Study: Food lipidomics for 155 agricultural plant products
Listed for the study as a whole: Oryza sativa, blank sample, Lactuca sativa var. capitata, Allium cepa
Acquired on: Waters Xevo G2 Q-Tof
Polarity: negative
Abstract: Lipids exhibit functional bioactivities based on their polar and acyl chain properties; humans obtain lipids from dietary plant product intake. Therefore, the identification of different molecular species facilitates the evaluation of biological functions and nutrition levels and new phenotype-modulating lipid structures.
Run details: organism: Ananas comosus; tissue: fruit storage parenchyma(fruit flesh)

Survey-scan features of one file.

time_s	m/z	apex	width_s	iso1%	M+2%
435	320.715	6.4e2	6	-	-
435	162.893	2.3e2	2	-	-
436	139.008	3.0e2	1	-	-
436	107.026	2.2e2	5	-	-
436	144.921	4.4e2	2	-	-
436	1450.974	2.8e2	3	-	-
436	762.480	2.0e2	2	-	-
436	670.471	3.2e2	2	-	-
436	115.002	2.6e2	2	-	-
437	221.842	5.9e2	2	-	-
437	144.879	5.0e2	2	-	-
437	174.959	2.9e2	2	-	-
437	1133.845	2.6e2	2	-	-
437	200.860	2.0e2	2	-	-
437	133.016	5.9e2	4	-	-
437	674.476	3.8e2	3	-	-
437	318.721	2.9e2	2	-	-
437	146.963	2.5e2	3	-	-
437	1449.969	2.5e2	3	-	-
437	158.891	2.1e2	3	-	-
437	159.976	4.5e2	2	-	-
437	134.036	3.1e2	4	-	-
438	134.892	2.0e2	2	-	-
438	107.023	2.7e2	2	-	-
438	322.714	5.0e2	6	-	-
438	144.884	4.5e2	6	-	-
438	299.208	3.3e2	2	-	-
438	139.005	2.4e2	1	-	-
438	672.471	2.7e2	3	-	-
439	674.493	6.3e2	3	-	-
439	195.810	4.0e2	3	-	-
439	1087.825	1.9e2	2	-	-
439	219.845	4.3e2	5	-	-
439	123.054	2.5e2	2	-	-
440	670.463	6.8e2	1	-	-
440	133.039	2.5e2	2	-	-
440	199.804	2.9e2	2	-	-
440	700.510	4.0e2	2	-	-
440	227.937	2.0e2	2	-	-
441	107.024	2.1e2	3	-	-
441	144.925	2.0e2	1	-	-
441	695.465	5.9e2	7	-	-
441	1039.802	4.9e2	3	-	-
441	672.483	2.7e2	2	-	-
441	698.485	2.3e2	4	-	-
441	115.002	4.8e2	3	-	-
441	221.839	3.5e2	2	-	-
441	101.933	3.2e2	4	-	-
441	318.716	2.0e2	3	-	-
441	142.882	4.3e2	1	-	-
441	319.234	2.4e2	2	-	-
441	797.428	2.0e2	2	-	-
442	144.883	4.8e2	3	-	-
442	696.466	3.9e2	1	-	-
442	1040.814	3.8e2	3	-	-
442	122.039	1.9e2	2	-	-
442	324.719	5.5e2	1	-	-
442	159.977	3.3e2	3	-	-
442	1031.788	2.2e2	2	-	-
442	320.712	6.6e2	2	-	-
442	146.967	4.0e2	2	-	-
442	318.720	2.9e2	2	-	-
442	123.054	2.1e2	3	-	-
443	261.892	2.9e2	2	-	-
443	133.013	6.1e2	3	-	-
443	671.462	6.0e2	4	-	-
443	123.059	2.7e2	3	-	-
443	219.849	3.6e2	1	-	-
444	182.838	3.5e2	4	-	-
444	700.489	2.6e2	2	-	-
444	669.443	4.8e2	2	-	-
444	255.822	2.2e2	3	-	-
444	699.505	6.5e2	2	-	-
444	134.037	2.5e2	3	-	-
444	672.468	2.4e2	3	-	-
445	221.843	4.3e2	4	-	-
445	669.451	7.0e2	7	-	-
445	106.041	6.1e2	2	-	-
445	134.895	2.4e2	2	-	-
445	197.808	6.6e2	9	-	-
445	611.545	6.1e2	4	31	-
445	159.983	2.6e2	3	-	-
445	1066.817	2.3e2	3	-	-
445	187.940	2.0e2	3	-	-
445	197.805	6.7e2	3	-	-
445	195.811	4.5e2	2	-	-
446	674.484	3.8e2	2	-	-
446	177.912	2.3e2	1	-	-
446	219.845	4.2e2	3	-	-
446	695.464	3.9e2	2	-	-
446	1065.819	2.9e2	1	-	-
447	243.961	3.4e2	1	-	-
447	110.035	2.1e2	2	-	-
447	670.451	2.9e2	5	-	-
447	101.935	2.4e2	3	-	-
448	320.714	5.0e2	3	-	-
448	142.883	4.0e2	3	-	-
448	191.019	3.5e2	3	-	-
448	102.930	3.4e2	2	-	-
448	182.837	3.0e2	2	-	-
448	226.896	2.2e2	2	-	-
448	701.511	2.5e2	3	-	-
448	611.535	2.0e2	3	-	-
449	159.978	3.7e2	1	-	-
449	322.719	5.7e2	5	-	-
449	696.461	4.2e2	2	-	-
450	195.815	4.9e2	3	-	-
450	107.025	3.0e2	4	-	-
450	195.810	5.2e2	4	-	-
450	187.944	2.4e2	2	-	-
450	695.474	2.9e2	2	-	-
450	695.459	5.0e2	2	-	-
450	221.848	3.8e2	1	-	-
451	697.482	4.0e2	5	52	-
451	144.884	4.1e2	6	-	-
451	318.720	2.6e2	3	-	-
451	697.463	3.8e2	1	-	-
451	700.498	3.2e2	4	-	-
451	157.933	2.7e2	2	-	-
451	115.924	2.1e2	2	-	-
452	144.879	4.2e2	1	-	-
452	699.501	6.8e2	4	-	-
452	324.710	2.2e2	3	-	-
453	943.773	3.6e2	2	-	-
453	124.054	2.4e2	3	-	-
453	695.461	2.1e2	4	-	-
453	672.482	2.0e2	3	-	-
453	322.713	4.4e2	2	-	-
453	115.003	3.5e2	2	-	-
453	696.469	2.7e2	2	-	-
454	134.892	4.4e2	1	-	-
454	191.021	3.3e2	3	-	-
454	944.761	2.8e2	2	-	-
454	693.445	2.6e2	2	-	-
454	324.715	4.8e2	2	-	-
454	136.054	2.8e2	3	-	-
454	200.858	2.0e2	4	-	-
454	299.203	6.7e2	13	-	-
455	199.803	3.6e2	3	-	-
455	146.966	3.0e2	2	-	-
456	159.975	3.2e2	2	-	-
456	671.467	5.1e2	4	-	-
456	700.506	4.3e2	4	-	-
456	162.890	2.1e2	2	-	-
456	123.057	3.8e2	3	-	-
456	197.808	3.5e2	2	-	-
457	672.460	3.7e2	2	-	-
457	136.047	2.3e2	2	-	-
457	134.898	2.2e2	2	-	-
457	669.457	4.8e2	2	-	-
457	144.923	2.8e2	3	-	-
457	322.716	5.0e2	4	-	-
457	197.805	6.4e2	3	-	-
457	219.847	4.5e2	2	-	-
457	101.930	3.4e2	1	-	-
457	121.041	2.2e2	2	-	-
458	131.034	2.3e2	4	-	-
458	144.881	4.9e2	5	-	-
458	697.490	4.4e2	3	-	-
458	107.024	2.4e2	3	-	-
458	695.460	6.7e2	2	-	-
459	122.036	3.1e2	1	-	-
459	115.001	2.7e2	1	-	-
459	138.019	2.7e2	2	-	-
459	116.931	2.4e2	3	-	-
459	669.446	5.4e2	3	-	-
459	320.719	5.0e2	2	-	-
459	134.038	2.3e2	2	-	-
459	139.006	3.2e2	2	-	-
459	319.230	2.3e2	3	-	-
460	257.816	3.5e2	2	-	-
460	320.716	5.9e2	6	-	-
460	322.710	4.0e2	4	-	-
460	144.923	1.9e2	2	-	-
461	299.199	5.4e2	1	-	-
461	670.449	3.7e2	2	-	-
461	182.837	2.8e2	3	-	-
461	101.934	2.7e2	2	-	-
461	758.461	2.1e2	2	-	-
461	698.486	2.2e2	2	-	-
462	197.811	5.1e2	4	-	-
462	142.882	4.6e2	3	-	-
462	187.941	4.5e2	4	-	-
462	669.451	4.4e2	2	-	-
462	146.965	2.7e2	7	-	-
463	700.508	6.2e2	1	-	-
463	106.041	3.2e2	1	-	-
463	121.039	4.6e2	2	-	-
463	697.477	4.3e2	4	-	-
463	318.720	3.6e2	4	-	-
463	255.821	2.9e2	4	-	-
463	201.954	2.4e2	4	-	-
463	320.716	5.5e2	2	-	-
464	674.491	4.0e2	3	-	-
464	107.023	1.9e2	2	-	-
464	134.034	2.0e2	3	-	-
464	197.806	6.4e2	6	-	-
464	1141.896	2.2e2	3	-	-
465	695.454	3.4e2	2	-	-
465	182.833	2.8e2	3	-	-
